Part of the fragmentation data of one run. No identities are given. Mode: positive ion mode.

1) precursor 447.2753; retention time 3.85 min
```
1. 447.2707:100
2. 254.0840:14
3. 304.9788:14
4. 101.0764:12
5. 395.0246:12
6. 138.0379:10
7. 177.0568:10
8. 257.9837:10
9. 85.0665:10
10. 334.8971:10
11. 382.0449:10
12. 228.0928:9
13. 191.0913:9
14. 309.2210:9
15. 426.8345:9
16. 183.0309:9
17. 264.1702:9
18. 389.1319:9
19. 401.3299:9
20. 418.1050:9
21. 155.0873:8
22. 357.1408:8
23. 147.0461:8
24. 147.0838:8
25. 289.1838:8
26. 429.2486:8
27. 433.3297:8
28. 378.1404:8
```

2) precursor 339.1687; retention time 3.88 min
```
1. 337.1053:100
2. 261.1400:5
3. 332.1775:4
4. 193.8394:4
5. 208.0971:4
6. 144.0570:4
7. 327.8232:3
8. 243.0575:3
9. 296.6738:3
10. 337.1699:3
11. 337.2074:3
12. 272.1324:3
13. 184.1713:3
14. 213.0403:3
15. 318.9709:3
16. 166.0871:3
17. 225.0803:3
18. 164.0678:3
19. 246.0961:3
20. 313.9934:3
21. 320.1736:3
22. 142.9989:2
23. 145.0733:2
24. 215.9839:2
25. 220.0145:2
26. 255.0552:2
27. 308.0399:2
28. 316.0915:2
```

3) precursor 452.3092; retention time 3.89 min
```
1. 452.3103:100
2. 156.0763:18
3. 401.3089:14
4. 110.0716:13
5. 358.1053:12
6. 379.6570:12
7. 450.2831:11
8. 383.2909:10
9. 438.3208:10
10. 134.9306:10
11. 217.9597:9
12. 110.0384:9
13. 147.1202:9
14. 325.2548:9
15. 399.3148:9
16. 406.3069:9
17. 352.1442:9
18. 408.3202:9
19. 354.9975:8
20. 257.0478:8
21. 414.3031:8
22. 193.1693:8
23. 391.0345:8
24. 289.9451:7
25. 424.0364:7
26. 269.0258:7
27. 427.4256:7
28. 111.0794:7
```

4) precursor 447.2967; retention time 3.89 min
```
1. 447.2914:100
2. 395.2914:9
3. 214.1140:9
4. 179.1030:9
5. 374.1617:8
6. 421.2361:8
7. 429.1720:8
8. 393.9705:8
9. 408.1091:8
10. 422.0052:8
11. 177.0548:7
12. 313.9837:7
13. 395.2268:7
14. 445.2342:7
15. 148.0050:7
16. 196.1043:7
17. 326.7997:7
18. 344.0260:7
19. 174.0620:7
20. 233.1204:7
21. 264.9896:7
22. 265.1957:7
23. 291.2014:7
24. 323.1042:7
25. 359.2523:7
26. 388.8541:7
27. 219.0962:7
28. 295.2378:7
```

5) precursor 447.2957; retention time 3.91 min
```
1. 447.2931:100
2. 177.1366:10
3. 317.8779:9
4. 415.2426:8
5. 320.1614:8
6. 300.1081:8
7. 260.9357:7
8. 274.0557:7
9. 393.0951:7
10. 437.7243:7
11. 445.3070:7
12. 314.0747:6
13. 344.1508:6
14. 400.9971:6
15. 423.9850:6
16. 437.1588:6
17. 317.1540:6
18. 363.8734:6
19. 312.1490:6
20. 365.2682:6
21. 395.9087:6
22. 433.3075:6
23. 385.0994:6
24. 445.2241:6
25. 231.1286:5
26. 293.2090:5
27. 435.1017:5
28. 445.1200:5
```

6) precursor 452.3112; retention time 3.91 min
```
1. 452.3124:100
2. 156.0740:24
3. 305.2587:14
4. 369.1068:14
5. 140.1226:13
6. 179.0122:13
7. 354.1264:12
8. 239.1850:11
9. 343.0500:11
10. 178.0647:10
11. 353.1942:10
12. 406.3197:10
13. 211.1471:10
14. 335.1117:10
15. 388.8910:10
16. 406.2903:10
17. 229.0326:10
18. 434.0274:10
19. 346.1087:9
20. 390.8513:9
21. 138.0860:9
22. 143.1014:9
23. 280.2269:9
24. 305.7619:9
25. 315.2347:9
26. 143.0883:8
27. 291.1057:8
28. 343.1508:8
```

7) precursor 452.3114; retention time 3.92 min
```
1. 452.3141:100
2. 156.0744:42
3. 450.3120:17
4. 281.2306:13
5. 405.7533:12
6. 205.0296:10
7. 413.9967:10
8. 403.9876:9
9. 180.9933:8
10. 299.2335:8
11. 280.8916:8
12. 371.3134:8
13. 319.2421:8
14. 323.9526:8
15. 99.0822:8
16. 333.1035:7
17. 189.0310:7
18. 253.2003:7
19. 259.1503:7
20. 289.1221:7
21. 302.1573:7
22. 355.2584:7
23. 433.1979:7
24. 449.2263:7
25. 150.0619:7
26. 318.8598:6
27. 343.1641:6
28. 167.1032:6
```

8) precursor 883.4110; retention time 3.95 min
```
1. 293.1464:100
2. 883.4136:69
3. 267.1670:28
4. 325.1071:25
5. 307.1020:24
6. 268.1786:21
7. 137.0583:19
8. 294.1583:18
9. 352.0892:17
10. 206.1017:17
11. 534.8395:12
12. 169.1315:11
13. 325.1572:11
14. 409.1060:11
15. 726.6331:11
16. 881.0862:11
17. 250.1385:10
18. 789.6893:10
19. 265.0886:10
20. 266.7114:10
21. 495.1371:10
22. 681.3491:10
23. 522.1177:10
24. 682.8635:10
25. 703.8828:10
26. 729.2537:10
27. 544.0558:9
28. 591.2791:9
```

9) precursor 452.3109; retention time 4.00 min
```
1. 452.3145:100
2. 355.2651:43
3. 156.0826:10
4. 356.2698:9
5. 107.0835:8
6. 227.1781:8
7. 166.0841:7
8. 143.0851:7
9. 370.1015:7
10. 450.2938:7
11. 157.1032:6
12. 319.2310:6
13. 373.2658:6
14. 419.1778:6
15. 86.0888:5
16. 422.1913:5
17. 406.3069:5
18. 121.0846:5
19. 238.0801:5
20. 387.8774:5
21. 400.4720:5
22. 171.0809:5
23. 307.1212:5
24. 335.0516:5
25. 356.3127:5
26. 119.0890:4
27. 127.0569:4
28. 150.1442:4
```

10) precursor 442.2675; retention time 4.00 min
```
1. 442.2633:100
2. 137.0591:21
3. 197.0858:12
4. 440.2592:11
5. 308.0696:11
6. 273.1647:11
7. 351.0802:10
8. 413.9993:10
9. 420.2229:10
10. 383.1967:10
11. 264.1475:10
12. 251.0058:9
13. 308.0938:9
14. 439.1966:9
15. 176.0687:9
16. 440.1778:9
17. 413.0859:9
18. 187.0340:8
19. 353.6854:8
20. 138.0887:7
21. 302.0855:7
22. 81.0712:7
23. 314.1270:7
24. 411.0939:7
25. 131.0825:7
26. 186.9691:7
27. 208.0400:7
28. 236.0806:7
```

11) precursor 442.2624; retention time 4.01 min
```
1. 442.2639:100
2. 137.0592:39
3. 177.0531:29
4. 351.0881:21
5. 95.0845:16
6. 308.0674:15
7. 328.9346:12
8. 353.6785:12
9. 387.0652:12
10. 241.0595:11
11. 139.1276:11
12. 115.0834:11
13. 138.0614:11
14. 250.1501:11
15. 167.0161:10
16. 122.0538:10
17. 167.0889:10
18. 336.0575:9
19. 353.1711:9
20. 363.1306:9
21. 138.0465:9
22. 313.1743:9
23. 326.1099:9
24. 427.2378:9
25. 136.1159:9
26. 137.0249:9
27. 330.9851:9
28. 161.1022:8
```

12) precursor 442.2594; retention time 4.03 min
```
1. 442.2626:100
2. 177.0544:40
3. 145.0279:26
4. 145.1038:17
5. 158.1230:15
6. 85.0302:14
7. 239.0923:14
8. 349.1677:14
9. 440.3264:13
10. 178.0619:13
11. 337.0031:13
12. 124.1135:13
13. 379.0622:12
14. 238.9478:11
15. 79.0598:11
16. 226.8716:11
17. 232.0500:11
18. 323.0983:11
19. 318.0882:11
20. 359.0288:11
21. 101.0245:10
22. 187.1202:10
23. 203.0862:10
24. 385.9907:10
25. 417.9489:10
26. 309.0732:10
27. 344.9865:9
28. 352.0898:9
```

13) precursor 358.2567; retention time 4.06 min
```
1. 358.2603:100
2. 137.1331:20
3. 155.1375:16
4. 161.1299:15
5. 204.0987:13
6. 340.9449:11
7. 333.9164:10
8. 293.9089:9
9. 211.1081:9
10. 334.9288:9
11. 262.1456:9
12. 342.1503:9
13. 269.9336:8
14. 289.1223:8
15. 341.6703:8
16. 137.0175:8
17. 81.0699:7
18. 213.1050:7
19. 201.0890:7
20. 250.8940:7
21. 337.2019:7
22. 356.0076:7
23. 124.0743:7
24. 144.0912:7
25. 164.0805:7
26. 340.2397:7
27. 177.0056:6
28. 303.1641:6
```

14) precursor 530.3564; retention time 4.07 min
```
1. 530.3594:100
2. 156.0751:53
3. 512.3499:32
4. 414.3080:20
5. 528.0598:15
6. 297.1718:15
7. 528.2888:14
8. 399.3289:14
9. 477.1352:14
10. 494.3323:12
11. 426.1040:12
12. 453.2292:12
13. 461.7780:11
14. 85.0284:11
15. 130.0529:11
16. 430.0842:11
17. 437.2147:11
18. 513.3407:11
19. 269.0653:10
20. 369.9001:10
21. 250.1070:10
22. 426.5178:10
23. 193.0874:10
24. 197.8572:10
25. 489.6725:10
26. 161.1296:9
27. 392.8503:9
28. 413.3432:9
```

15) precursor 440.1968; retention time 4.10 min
```
1. 177.0548:100
2. 145.0270:25
3. 149.0587:18
4. 166.0820:14
5. 317.1176:14
6. 163.1956:14
7. 323.0917:12
8. 151.0736:11
9. 307.0943:11
10. 326.1101:11
11. 330.6666:11
12. 277.0533:11
13. 219.1389:11
14. 276.1567:11
15. 306.1536:11
16. 423.3587:11
17. 84.0827:10
18. 325.1006:10
19. 340.2919:10
20. 180.0579:10
21. 245.1233:10
22. 265.0911:10
23. 337.2033:10
24. 354.9380:10
25. 394.3450:10
26. 206.0661:10
27. 224.1335:9
28. 323.8506:9
```

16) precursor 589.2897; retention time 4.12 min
```
1. 346.1917:100
2. 464.2197:94
3. 343.1638:93
4. 465.2262:88
5. 466.2336:43
6. 344.1695:43
7. 587.2881:38
8. 463.2108:37
9. 348.2025:34
10. 406.2090:32
11. 333.1832:30
12. 392.1957:29
13. 347.1989:27
14. 462.2111:22
15. 332.1745:21
16. 390.1799:20
17. 225.1381:14
18. 404.1939:14
19. 420.2349:12
20. 299.1442:12
21. 330.1561:11
22. 277.1028:11
23. 363.0420:11
24. 393.2014:11
25. 465.1791:11
26. 290.9271:11
27. 349.2063:10
28. 149.1364:10
```

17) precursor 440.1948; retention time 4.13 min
```
1. 177.0537:100
2. 145.0279:15
3. 422.1628:13
4. 308.0671:11
5. 178.0537:9
6. 291.1421:9
7. 187.0392:7
8. 265.0448:7
9. 391.1940:7
10. 421.8893:6
11. 267.9734:6
12. 151.0711:5
13. 145.0697:5
14. 326.1242:5
15. 379.0752:5
16. 107.0469:5
17. 159.0027:5
18. 351.0769:5
19. 145.0053:4
20. 292.0668:4
21. 149.0624:4
22. 121.0685:4
23. 137.0645:4
24. 321.2043:4
25. 381.1195:4
26. 398.1656:4
27. 417.1000:4
28. 133.0257:4
```

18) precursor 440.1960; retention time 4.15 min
```
1. 177.0526:100
2. 145.0283:29
3. 178.0571:21
4. 106.0534:13
5. 438.1437:12
6. 398.2176:11
7. 151.0807:11
8. 370.7182:11
9. 372.9517:11
10. 147.0727:10
11. 126.9732:10
12. 308.1371:10
13. 325.1241:10
14. 339.2024:9
15. 341.2952:9
16. 387.1819:9
17. 140.0678:9
18. 152.9885:8
19. 169.0560:8
20. 172.0317:8
21. 309.0813:8
22. 437.7600:8
23. 97.0676:8
24. 183.1142:8
25. 328.9375:8
26. 163.0353:8
27. 297.9989:8
28. 303.0170:8
```

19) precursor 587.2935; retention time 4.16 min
```
1. 464.2144:100
2. 343.1646:98
3. 587.2897:97
4. 462.2059:78
5. 346.1927:71
6. 465.2290:67
7. 466.2277:39
8. 406.2138:35
9. 333.1887:35
10. 463.1973:34
11. 344.1712:26
12. 467.2426:24
13. 345.1777:20
14. 404.1875:20
15. 390.1819:18
16. 360.2056:17
17. 331.1642:17
18. 448.2192:16
19. 434.1956:16
20. 316.1436:15
21. 330.1630:15
22. 411.2199:15
23. 471.2889:15
24. 297.1094:15
25. 407.2084:15
26. 464.0584:15
27. 392.1841:14
28. 536.0376:14
```

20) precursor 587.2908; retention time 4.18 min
```
1. 587.2860:100
2. 346.1912:63
3. 464.2150:58
4. 343.1638:50
5. 585.2718:44
6. 465.2203:41
7. 344.1717:35
8. 466.2331:32
9. 462.2012:32
10. 463.2065:30
11. 421.2378:20
12. 332.1699:17
13. 391.7004:16
14. 406.2136:16
15. 316.1499:15
16. 302.1695:14
17. 333.1770:14
18. 260.2483:14
19. 347.1877:14
20. 334.1841:13
21. 582.9537:13
22. 405.2050:12
23. 394.1156:12
24. 302.1186:11
25. 392.1886:11
26. 299.1337:11
27. 374.1908:11
28. 497.1302:11
```

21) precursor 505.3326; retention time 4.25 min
```
1. 505.3304:100
2. 365.1141:7
3. 209.1221:6
4. 356.9038:6
5. 190.9586:5
6. 295.1428:5
7. 263.9502:5
8. 230.9992:5
9. 253.1634:4
10. 490.2198:4
11. 502.2414:4
12. 364.8340:4
13. 411.2021:4
14. 439.9987:4
15. 201.0043:4
16. 280.0915:4
17. 447.2758:4
18. 486.5041:4
19. 149.0539:4
20. 312.9879:4
21. 361.0922:4
22. 435.2641:4
23. 318.1577:4
24. 145.0439:3
25. 177.0550:3
26. 453.5393:3
27. 166.0889:3
28. 278.1336:3
```

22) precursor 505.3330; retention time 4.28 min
```
1. 505.3336:100
2. 459.0751:10
3. 351.9098:8
4. 457.2576:8
5. 474.5405:7
6. 394.1121:7
7. 485.3265:7
8. 457.0885:7
9. 148.1039:6
10. 275.0705:6
11. 404.4617:6
12. 453.9352:6
13. 495.2642:6
14. 211.1437:6
15. 376.0946:6
16. 419.9976:5
17. 189.0839:5
18. 259.9530:5
19. 428.9006:5
20. 461.3110:5
21. 484.7748:5
22. 333.7730:5
23. 165.0705:5
24. 346.0548:5
25. 411.1566:5
26. 400.0016:5
27. 456.9392:5
28. 156.8951:5
```

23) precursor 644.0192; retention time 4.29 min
```
1. 644.0120:100
2. 550.4436:13
3. 441.0432:12
4. 641.3691:12
5. 167.0690:12
6. 624.8774:12
7. 333.2676:11
8. 432.4186:11
9. 445.1599:11
10. 328.1369:10
11. 355.9872:10
12. 565.3420:10
13. 583.0128:10
14. 516.2457:10
15. 621.3644:10
16. 169.0786:10
17. 376.0036:10
18. 520.7802:10
19. 190.0442:9
20. 581.9385:9
21. 615.6140:9
22. 620.8641:9
23. 271.8547:9
24. 311.1123:9
25. 353.1232:9
26. 566.2995:9
27. 614.7607:9
28. 641.0338:9
```

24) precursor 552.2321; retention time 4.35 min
```
1. 529.2130:100
2. 511.2044:56
3. 431.2480:54
4. 395.2269:40
5. 413.2375:39
6. 530.2241:23
7. 432.2542:18
8. 493.1911:18
9. 512.2332:11
10. 493.7412:11
11. 531.1982:10
12. 528.2843:9
13. 414.2377:8
14. 529.1516:8
15. 398.1275:8
16. 411.2224:8
17. 313.1512:8
18. 185.1387:7
19. 331.1511:7
20. 492.1057:7
21. 318.6585:7
22. 494.1837:7
23. 506.1278:7
24. 515.1896:7
25. 136.9185:6
26. 407.2338:6
27. 439.2191:6
28. 166.0806:6
```

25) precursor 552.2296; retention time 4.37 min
```
1. 529.2132:100
2. 413.2326:50
3. 511.2010:37
4. 395.2259:28
5. 431.2394:23
6. 530.2119:22
7. 493.1952:18
8. 494.2017:11
9. 550.3815:10
10. 396.2310:10
11. 512.2017:9
12. 531.2132:9
13. 432.2384:9
14. 414.2330:9
15. 175.1519:8
16. 161.1333:8
17. 529.1624:7
18. 357.2730:6
19. 449.2633:6
20. 450.2657:6
21. 205.9952:6
22. 103.0478:5
23. 332.1657:5
24. 128.0452:5
25. 385.0914:5
26. 85.0307:5
27. 393.0792:5
28. 415.2446:5
```

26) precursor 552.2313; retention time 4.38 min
```
1. 529.2144:100
2. 431.2462:44
3. 511.1993:37
4. 413.2312:32
5. 493.1890:31
6. 530.2184:29
7. 449.2583:22
8. 395.2239:21
9. 494.2004:10
10. 512.2089:10
11. 358.2779:10
12. 163.1493:9
13. 513.2198:9
14. 495.2162:8
15. 497.3319:8
16. 547.2172:7
17. 161.1454:7
18. 376.1559:7
19. 471.3429:7
20. 251.0728:6
21. 244.2210:6
22. 414.2328:6
23. 531.2015:6
24. 411.2177:6
25. 444.1880:6
26. 395.9156:6
27. 450.2502:6
28. 508.6215:6
```

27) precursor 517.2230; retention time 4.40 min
```
1. 142.9393:100
2. 517.2211:42
3. 466.0298:13
4. 194.8867:10
5. 132.9934:9
6. 431.8713:9
7. 306.8954:8
8. 140.0692:8
9. 316.1976:8
10. 381.0348:8
11. 430.9700:8
12. 181.0116:8
13. 302.9286:8
14. 322.9746:8
15. 349.0767:8
16. 160.9489:8
17. 440.1288:8
18. 497.3186:8
19. 362.8284:7
20. 469.0461:7
21. 500.3419:7
22. 110.0256:7
23. 205.1406:7
24. 209.0080:7
25. 241.1019:7
26. 318.6742:7
27. 514.7367:7
28. 371.2331:7
```

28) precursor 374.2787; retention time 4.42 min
```
1. 355.2645:100
2. 356.2678:27
3. 374.2742:22
4. 159.1149:18
5. 357.2746:16
6. 109.1026:12
7. 185.1333:11
8. 121.0985:9
9. 195.1392:9
10. 161.1360:8
11. 239.1820:8
12. 209.1518:7
13. 337.2479:7
14. 81.0694:7
15. 101.0611:7
16. 173.1320:7
17. 133.1034:7
18. 192.0937:7
19. 213.1599:7
20. 229.1916:7
21. 273.1863:7
22. 245.1502:6
23. 160.1161:6
24. 288.0843:6
25. 312.9312:6
26. 147.1179:6
27. 203.1443:6
28. 168.1091:5
```

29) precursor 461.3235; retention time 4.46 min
```
1. 461.3242:100
2. 416.4988:9
3. 191.1069:7
4. 415.0322:6
5. 239.1433:6
6. 226.9184:5
7. 418.0001:5
8. 439.1869:5
9. 140.0746:5
10. 265.1584:5
11. 391.2910:5
12. 447.3094:5
13. 453.1604:5
14. 200.9455:5
15. 459.3233:5
16. 193.9495:4
17. 243.9327:4
18. 208.0436:4
19. 414.0824:4
20. 422.1146:4
21. 409.2743:4
22. 424.2564:4
23. 183.1178:4
24. 441.2492:4
25. 177.0572:4
26. 345.1657:4
27. 244.1315:4
28. 257.1284:4
```

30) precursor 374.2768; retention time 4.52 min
```
1. 355.2630:100
2. 356.2661:29
3. 374.2771:9
4. 213.1634:9
5. 159.1162:7
6. 239.1790:7
7. 245.1534:7
8. 145.1015:6
9. 254.2032:6
10. 337.2524:6
11. 199.1479:5
12. 227.1777:5
13. 185.1327:5
14. 171.1167:4
15. 319.2444:4
16. 227.1411:4
17. 119.0854:4
18. 133.1021:4
19. 357.2683:3
20. 211.1495:3
21. 273.1847:3
22. 161.1321:3
23. 255.2101:3
24. 147.1160:3
25. 240.1819:3
26. 261.1852:3
27. 157.1013:3
28. 247.1705:3
```

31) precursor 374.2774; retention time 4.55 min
```
1. 355.2632:100
2. 356.2664:30
3. 374.2773:10
4. 239.1790:8
5. 254.2010:7
6. 245.1528:7
7. 145.1008:6
8. 159.1163:6
9. 213.1647:6
10. 337.2525:6
11. 199.1470:6
12. 227.1786:5
13. 185.1312:4
14. 319.2420:4
15. 357.2666:4
16. 273.1844:3
17. 157.1003:3
18. 133.1018:3
19. 131.0851:3
20. 161.1327:3
21. 197.1318:3
22. 255.2090:3
23. 173.1306:3
24. 147.1161:3
25. 171.1161:3
26. 119.0856:2
27. 247.1696:2
28. 214.1664:2
```

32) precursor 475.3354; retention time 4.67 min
```
1. 475.3383:100
2. 473.3084:12
3. 472.8267:6
4. 472.3004:5
5. 467.2698:5
6. 449.2595:5
7. 208.1290:4
8. 255.1621:4
9. 447.2783:4
10. 205.1287:4
11. 209.0731:4
12. 416.7175:4
13. 202.0921:4
14. 311.0900:4
15. 369.9151:4
16. 199.9501:3
17. 247.1701:3
18. 109.0961:3
19. 185.1378:3
20. 190.9521:3
21. 98.0196:3
22. 131.1030:3
23. 294.9460:3
24. 177.1184:3
25. 342.1874:3
26. 395.2150:3
27. 431.2332:3
28. 85.0251:3
```

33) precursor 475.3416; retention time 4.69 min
```
1. 475.3394:100
2. 362.0222:14
3. 431.2898:14
4. 205.1213:12
5. 441.2639:11
6. 249.9205:11
7. 145.0055:9
8. 437.9818:9
9. 301.1625:9
10. 440.2054:9
11. 251.0744:8
12. 431.2454:8
13. 464.1164:8
14. 421.9714:8
15. 217.1905:8
16. 224.0980:8
17. 436.1431:8
18. 468.2273:8
19. 346.0511:7
20. 351.1377:7
21. 458.2645:7
22. 181.1061:7
23. 397.1456:7
24. 460.2784:7
25. 137.0948:7
26. 449.2115:7
27. 348.1116:6
28. 472.3205:6
```

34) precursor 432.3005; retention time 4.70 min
```
1. 136.0621:100
2. 432.2973:86
3. 381.3126:14
4. 139.1105:9
5. 430.3044:8
6. 399.3192:7
7. 137.0494:7
8. 415.3159:6
9. 344.1657:5
10. 414.2934:5
11. 304.7768:5
12. 81.0705:4
13. 410.1234:4
14. 378.6688:4
15. 140.0546:4
16. 409.8653:4
17. 134.0249:4
18. 137.0924:4
19. 183.0961:4
20. 203.1376:4
21. 239.1852:4
22. 197.0613:3
23. 254.2008:3
24. 269.1547:3
25. 392.8455:3
26. 416.1129:3
27. 271.2040:3
28. 388.1732:3
```

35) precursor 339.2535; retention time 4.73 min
```
1. 337.1083:100
2. 339.2507:70
3. 222.1260:6
4. 285.8011:6
5. 225.0636:6
6. 337.2899:5
7. 182.9284:5
8. 306.1526:5
9. 171.0033:5
10. 337.2001:5
11. 333.1640:5
12. 336.0969:5
13. 163.0942:5
14. 203.0147:5
15. 198.9038:4
16. 318.1363:4
17. 112.1144:4
18. 163.1475:4
19. 290.1070:4
20. 214.9995:4
21. 247.0887:4
22. 313.0201:4
23. 278.8812:4
24. 329.1591:4
25. 331.2149:4
26. 256.0584:3
27. 271.0619:3
28. 331.1815:3
```

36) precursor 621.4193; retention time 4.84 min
```
1. 621.4153:100
2. 540.0062:38
3. 477.9902:21
4. 245.9350:21
5. 247.9330:20
6. 331.9538:18
7. 558.0142:17
8. 393.9678:16
9. 287.9454:16
10. 274.9304:14
11. 475.9959:14
12. 246.9212:13
13. 243.9386:12
14. 212.9177:12
15. 267.9369:11
16. 289.9416:11
17. 413.9751:11
18. 455.9913:10
19. 351.9576:8
20. 290.9276:8
21. 248.9167:7
22. 329.9588:7
23. 541.0097:6
24. 285.9480:6
25. 395.9679:6
26. 309.9540:6
27. 311.9535:6
28. 391.9733:6
```

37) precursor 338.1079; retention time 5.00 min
```
1. 338.1064:100
2. 331.2129:48
3. 321.2731:40
4. 305.2529:31
5. 137.1024:30
6. 322.9568:30
7. 83.0885:27
8. 290.9050:27
9. 305.0613:26
10. 210.8814:24
11. 291.1836:23
12. 312.9026:22
13. 84.9600:22
14. 253.9391:22
15. 297.8579:22
16. 209.0888:21
17. 226.1001:21
18. 300.8794:21
19. 119.0820:20
20. 162.1114:20
21. 168.0412:20
22. 261.0637:20
23. 316.7895:19
24. 113.0588:18
25. 332.2298:18
26. 310.9018:17
27. 139.1115:16
28. 194.9352:16
```

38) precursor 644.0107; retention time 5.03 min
```
1. 644.0079:100
2. 612.0524:13
3. 641.4088:13
4. 468.4475:11
5. 141.0954:11
6. 289.9991:11
7. 640.6870:10
8. 321.1618:10
9. 428.3585:10
10. 479.5109:9
11. 599.2846:9
12. 574.0497:9
13. 217.0515:9
14. 287.0213:9
15. 587.0196:9
16. 121.1046:8
17. 468.7381:8
18. 270.0743:8
19. 323.0301:8
20. 467.2755:8
21. 183.0461:8
22. 373.2418:8
23. 440.2521:8
24. 470.3102:8
25. 539.0503:8
26. 565.1558:8
27. 626.3521:8
28. 256.0956:8
```

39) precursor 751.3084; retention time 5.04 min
```
1. 437.1924:100
2. 438.1964:47
3. 748.0225:11
4. 412.1357:8
5. 333.1216:7
6. 421.1312:6
7. 482.0728:6
8. 708.8510:6
9. 671.2708:6
10. 292.8484:6
11. 319.0918:6
12. 748.0705:6
13. 544.5644:6
14. 671.6246:6
15. 437.1319:5
16. 443.1666:5
17. 685.0078:5
18. 365.3146:5
19. 665.9361:5
20. 697.9881:5
21. 118.9752:5
22. 447.9997:5
23. 159.0808:5
24. 199.9803:5
25. 290.1585:5
26. 291.0386:5
27. 562.0946:5
28. 346.0508:5
```

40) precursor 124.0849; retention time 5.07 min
```
1. 124.0869:100
2. 102.9671:7
```

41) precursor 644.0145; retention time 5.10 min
```
1. 644.0110:100
2. 603.2778:11
3. 598.0632:10
4. 626.9529:10
5. 575.1063:10
6. 428.9520:9
7. 155.0234:9
8. 456.8998:8
9. 543.9036:8
10. 545.4417:8
11. 562.5369:8
12. 159.0886:7
13. 641.2401:7
14. 642.3690:7
15. 341.9572:7
16. 520.1136:7
17. 487.2409:7
18. 237.1208:6
19. 337.0861:6
20. 371.1669:6
21. 416.1881:6
22. 365.1418:6
23. 460.1665:6
24. 641.2831:6
25. 130.0889:6
26. 296.0262:6
27. 326.9281:6
28. 328.9926:6
```

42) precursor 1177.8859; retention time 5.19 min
```
1. 357.2792:100
2. 785.5930:35
3. 358.2821:27
4. 786.5999:22
5. 375.2881:11
6. 787.6002:4
7. 376.2929:4
8. 339.2674:4
9. 359.2848:3
10. 195.1378:3
11. 275.2013:3
12. 175.1486:2
13. 215.1786:2
```

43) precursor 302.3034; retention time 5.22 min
```
1. 302.3038:100
2. 88.0728:10
3. 222.1517:8
4. 300.2956:8
5. 201.0542:7
6. 93.0634:7
7. 261.9960:7
8. 271.1172:7
9. 244.1410:6
10. 204.1417:6
11. 226.0742:6
12. 268.1696:6
13. 248.0389:6
14. 135.1139:5
15. 269.1066:5
16. 276.1040:5
17. 123.0469:5
18. 195.1210:5
19. 211.9440:5
20. 247.1692:5
21. 263.1126:5
22. 161.1310:4
23. 281.0742:4
```

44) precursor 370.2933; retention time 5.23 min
```
1. 370.2971:100
2. 85.0237:25
3. 268.2567:21
4. 316.3703:11
5. 312.2271:10
6. 360.0163:9
7. 335.4119:8
8. 137.0152:8
9. 162.0479:8
10. 347.1375:8
11. 189.9638:7
12. 289.8871:7
13. 319.1412:7
14. 347.9959:7
15. 253.1557:7
16. 211.0430:7
17. 264.1863:7
18. 331.9551:7
19. 343.2429:7
20. 83.0897:6
21. 317.9725:6
22. 301.1478:6
23. 341.1611:6
24. 358.7078:6
25. 359.7901:6
26. 360.2524:6
27. 208.9134:6
28. 221.1592:6
```

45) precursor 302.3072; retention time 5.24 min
```
1. 302.3040:100
2. 249.1130:10
3. 196.9497:10
4. 283.1604:9
5. 291.1519:9
6. 282.2732:8
7. 260.9931:8
8. 120.9933:7
9. 259.2805:7
10. 142.9494:7
11. 180.9766:7
12. 235.1387:7
13. 145.1004:7
14. 181.8908:6
15. 200.8528:6
16. 230.0659:6
17. 245.9997:6
18. 293.9452:6
19. 144.9963:6
20. 186.9588:5
21. 228.1001:5
22. 230.1232:5
23. 285.2756:5
24. 156.0861:5
25. 155.0378:5
26. 267.1620:5
27. 272.1303:5
28. 299.7970:5
```

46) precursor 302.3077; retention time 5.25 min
```
1. 256.1714:100
2. 300.2897:85
3. 279.0970:83
4. 250.0295:77
5. 284.3028:70
6. 201.0561:62
7. 215.0583:60
8. 163.0105:57
9. 136.9426:55
10. 149.1249:55
11. 81.0687:53
12. 123.0064:51
13. 221.0613:47
14. 226.9525:47
15. 154.9394:43
16. 287.1428:40
17. 227.1180:38
18. 266.9550:38
19. 282.1706:36
20. 295.9328:36
21. 208.0290:34
```

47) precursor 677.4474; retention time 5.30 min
```
1. 677.4459:100
2. 514.7865:12
3. 659.2161:10
4. 662.2009:10
5. 249.9086:10
6. 525.5743:10
7. 312.2902:9
8. 517.2907:9
9. 335.7755:9
10. 339.2159:9
11. 585.1847:9
12. 227.1205:8
13. 287.1145:8
14. 319.0929:8
15. 458.3098:8
16. 639.3299:8
17. 121.0729:8
18. 213.1376:8
19. 242.1878:8
20. 351.2605:8
21. 467.2459:8
22. 531.2849:8
23. 233.0143:7
24. 269.2579:7
25. 426.0065:7
26. 511.2911:7
27. 520.4896:7
28. 167.0714:7
```

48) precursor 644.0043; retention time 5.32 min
```
1. 644.0134:100
2. 360.3833:14
3. 605.2349:13
4. 642.3527:12
5. 373.1442:12
6. 570.8976:12
7. 530.9243:11
8. 384.3564:10
9. 598.6453:10
10. 473.2731:10
11. 461.7961:9
12. 637.0419:9
13. 480.2565:9
14. 197.0081:9
15. 205.0640:9
16. 348.2100:9
17. 367.1139:9
18. 217.1183:8
19. 255.9394:8
20. 195.2171:8
21. 242.9478:8
22. 594.6287:8
23. 598.5362:8
24. 604.0333:8
25. 634.8206:8
26. 102.0182:8
27. 166.0869:8
28. 435.8778:8
```

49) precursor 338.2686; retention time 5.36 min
```
1. 265.1298:100
2. 273.0906:97
3. 242.8699:89
4. 280.2523:84
5. 167.0227:78
6. 317.0967:78
7. 247.1688:76
8. 246.8000:70
9. 338.2673:70
10. 257.0704:65
11. 309.1548:65
12. 107.0487:59
13. 137.1044:54
14. 283.2467:54
15. 289.0952:54
16. 325.1811:54
17. 332.2112:54
18. 165.0909:51
19. 236.0258:51
20. 336.1777:49
21. 135.1106:46
22. 245.1879:46
23. 283.0236:43
24. 335.2098:43
```

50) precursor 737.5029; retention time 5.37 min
```
1. 737.5005:100
2. 735.3895:15
3. 184.0736:11
4. 437.2020:10
5. 699.6574:9
6. 307.0530:9
7. 518.6522:8
8. 538.3190:8
9. 687.1630:8
10. 312.9169:8
11. 591.9874:8
12. 393.2795:8
13. 527.9048:8
14. 541.9395:8
15. 644.0464:8
16. 425.1810:7
17. 575.0052:7
18. 677.6462:7
19. 249.2198:7
20. 305.0043:7
21. 663.6928:7
22. 699.9290:7
23. 479.1878:6
24. 704.0184:6
25. 735.8953:6
26. 470.9204:6
27. 687.7530:6
28. 691.0930:6
```

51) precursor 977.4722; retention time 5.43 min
```
1. 977.4739:100
2. 745.3970:23
3. 599.3472:11
4. 915.9370:11
5. 120.0849:10
6. 492.0701:10
7. 945.0645:10
8. 368.3349:10
9. 915.5070:10
10. 514.1927:9
11. 933.5547:9
12. 232.8856:9
13. 295.1735:9
14. 344.1646:9
15. 641.0342:9
16. 774.8859:9
17. 852.7484:9
18. 455.9695:9
19. 537.1716:9
20. 192.0205:8
21. 275.1794:8
22. 443.0482:8
23. 641.3493:8
24. 688.2394:8
25. 206.0073:8
26. 227.9966:8
27. 403.4926:8
28. 650.3325:8
```

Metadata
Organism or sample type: Homo sapiens
Acquired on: impact
Preparation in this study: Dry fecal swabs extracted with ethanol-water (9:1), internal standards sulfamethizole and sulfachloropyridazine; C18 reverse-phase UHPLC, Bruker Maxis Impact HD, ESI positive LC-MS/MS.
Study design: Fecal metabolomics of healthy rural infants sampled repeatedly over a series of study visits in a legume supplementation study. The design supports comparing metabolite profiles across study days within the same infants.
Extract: ethanol-water (9:1)
Clinical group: healthy
Material: feces
Method: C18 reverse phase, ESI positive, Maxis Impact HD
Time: day 2
Study: Malawi Legume Study
Tags: Stool, metabolomics
MassIVE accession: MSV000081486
